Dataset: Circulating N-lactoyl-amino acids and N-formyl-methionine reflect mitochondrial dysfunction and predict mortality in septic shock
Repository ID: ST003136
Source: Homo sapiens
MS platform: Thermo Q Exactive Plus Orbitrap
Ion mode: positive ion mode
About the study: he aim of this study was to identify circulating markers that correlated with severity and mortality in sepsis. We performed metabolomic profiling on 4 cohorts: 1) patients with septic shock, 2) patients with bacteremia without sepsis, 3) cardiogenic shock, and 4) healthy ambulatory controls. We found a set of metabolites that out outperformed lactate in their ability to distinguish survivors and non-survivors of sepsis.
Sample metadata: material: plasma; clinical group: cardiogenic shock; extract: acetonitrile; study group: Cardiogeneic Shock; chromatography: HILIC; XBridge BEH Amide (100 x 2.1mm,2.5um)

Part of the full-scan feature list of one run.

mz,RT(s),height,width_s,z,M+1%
286.201,191,1.8e7,12,1,16
250.105,191,1.4e7,6,1,10
136.048,191,7.1e6,5,1,6
247.144,191,3.5e6,10,1,15
113.035,191,2.3e6,8,-,-
114.062,192,5.4e6,5,-,-
114.059,192,1.6e6,14,-,-
249.107,193,3.0e6,9,-,-
114.025,193,1.8e6,6,-,-
114.061,194,5.7e6,12,-,-
172.119,195,1.3e6,9,-,-
114.066,197,1.3e9,12,1,0
227.125,197,2.2e8,9,1,9
115.070,197,5.8e7,12,1,1
115.063,197,1.5e7,12,1,4
228.122,197,4.4e6,9,1,6
100.076,197,1.8e6,9,1,8
114.062,199,8.2e6,9,1,4
302.139,199,1.8e6,9,-,-
166.072,202,4.2e6,8,1,8
115.050,204,1.8e6,5,1,4
247.093,206,2.4e6,7,1,10
260.186,206,2.3e6,10,1,14
100.112,207,1.6e6,4,1,6
257.150,207,1.5e6,10,1,12
116.107,209,5.8e6,5,1,6
271.093,209,1.6e6,10,1,12
181.053,214,5.9e6,10,1,7
430.092,216,9.3e6,7,1,17
254.060,216,6.0e6,9,1,9
447.118,216,2.2e6,7,1,18
477.106,217,1.6e7,6,1,24
153.041,217,1.8e6,4,-,-
301.074,217,1.4e6,5,1,16
446.054,218,1.9e6,19,-,-
444.057,218,1.6e6,19,-,-
243.134,220,7.2e6,7,1,12
338.050,220,3.4e6,21,-,-
340.047,220,2.6e6,19,-,-
100.051,220,1.9e6,11,1,3
